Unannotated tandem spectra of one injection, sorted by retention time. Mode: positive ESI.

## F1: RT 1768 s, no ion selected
# mz;I
670.8000;1000
630.2000;851
808.5000;639
630.9000;635
852.9000;635
784.1000;634
813.7000;634
823.4000;634
690.2000;633
793.7000;633
848.7000;631
867.8000;630
632.0000;630
675.4000;630
809.7000;630
704.9000;629
719.7000;629
749.3000;629

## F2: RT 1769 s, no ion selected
# mz;I
641.6000;1000
700.8000;998
863.6000;993
686.0000;992
745.2000;992
656.4000;992
878.4000;992
715.6000;991
671.2000;990
666.9000;989
760.0000;989
774.8000;988
696.5000;988
789.6000;987
791.9000;987
844.5000;987
849.8000;987
801.4000;986

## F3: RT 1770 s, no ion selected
# mz;I
785.5000;1000
815.0000;994
637.5000;993
696.7000;992
829.8000;992
622.6000;991
770.7000;988
660.3000;987
800.2000;987
627.8000;986
840.5000;986
859.4000;986
805.5000;985
864.4000;984
638.6000;984
753.0000;984
782.5000;984
731.4000;982

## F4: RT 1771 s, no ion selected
# mz;I
633.3000;1000
737.6000;875
796.1000;603
692.6000;597
677.8000;597
870.0000;595
648.2000;594
855.3000;594
851.1000;593
707.4000;592
840.5000;591
629.1000;590
638.5000;590
841.6000;590
718.0000;589
766.5000;589
751.8000;588
649.3000;588

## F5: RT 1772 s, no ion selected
# mz;I
727.9000;1000
851.2000;677
821.6000;671
644.1000;668
777.3000;668
806.8000;668
713.9000;668
747.7000;668
762.5000;667
673.7000;666
752.9000;665
688.5000;664
703.2000;664
856.4000;664
664.1000;664
832.1000;664
836.3000;664
793.2000;663

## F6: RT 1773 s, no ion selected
# mz;I
630.3000;1000
817.6000;632
832.4000;629
728.8000;628
654.8000;627
669.6000;626
743.6000;626
758.4000;625
847.2000;624
861.9000;623
620.9000;622
635.7000;622
659.8000;622
714.0000;622
808.0000;622
684.4000;622
872.4000;622
699.1000;621

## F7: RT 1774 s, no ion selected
# mz;I
841.6000;1000
624.2000;971
813.4000;716
744.5000;714
783.8000;712
818.6000;712
857.8000;712
680.3000;711
872.6000;711
724.6000;710
650.6000;710
720.4000;709
739.4000;709
828.2000;709
754.2000;708
665.4000;708
700.4000;708
843.0000;708

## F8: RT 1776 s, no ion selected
# mz;I
637.0000;1000
809.3000;997
819.9000;995
705.8000;991
750.2000;989
814.5000;989
765.0000;988
735.4000;988
779.8000;986
676.2000;986
794.6000;986
799.6000;986
691.0000;985
854.8000;985
631.8000;984
646.6000;983
720.6000;982
879.0000;982

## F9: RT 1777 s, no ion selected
# mz;I
716.5000;1000
686.9000;999
879.3000;999
790.5000;998
642.5000;992
701.7000;991
805.3000;991
657.4000;988
727.0000;987
736.4000;987
746.0000;986
820.1000;985
775.7000;984
627.7000;984
854.8000;984
865.5000;984
692.3000;983
780.8000;982

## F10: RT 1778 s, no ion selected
# mz;I
700.5000;1000
815.9000;729
682.8000;729
697.6000;728
623.6000;727
653.1000;724
771.6000;724
776.6000;724
712.4000;723
865.4000;723
786.4000;722
801.2000;722
724.2000;720
756.8000;720
772.6000;720
727.2000;720
761.9000;720
811.7000;719

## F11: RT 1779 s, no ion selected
# mz;I
849.7000;1000
678.7000;729
737.9000;727
856.2000;727
782.3000;726
663.9000;725
871.0000;725
752.7000;724
797.0000;724
866.7000;724
876.2000;722
826.7000;722
659.8000;721
758.0000;721
822.3000;721
846.6000;721
804.1000;720
842.5000;720

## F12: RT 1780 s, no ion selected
# mz;I
674.5000;1000
674.1000;916
645.0000;601
778.2000;601
763.3000;600
719.0000;598
866.9000;598
704.2000;598
733.8000;598
739.1000;598
798.3000;597
807.8000;595
745.6000;595
768.5000;594
822.6000;594
659.8000;594
716.0000;594
793.0000;594

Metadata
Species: Homo sapiens
Strain: hMEC FL2
Method: NL141 scan
Material: mammary epithelial stem-like cells
Data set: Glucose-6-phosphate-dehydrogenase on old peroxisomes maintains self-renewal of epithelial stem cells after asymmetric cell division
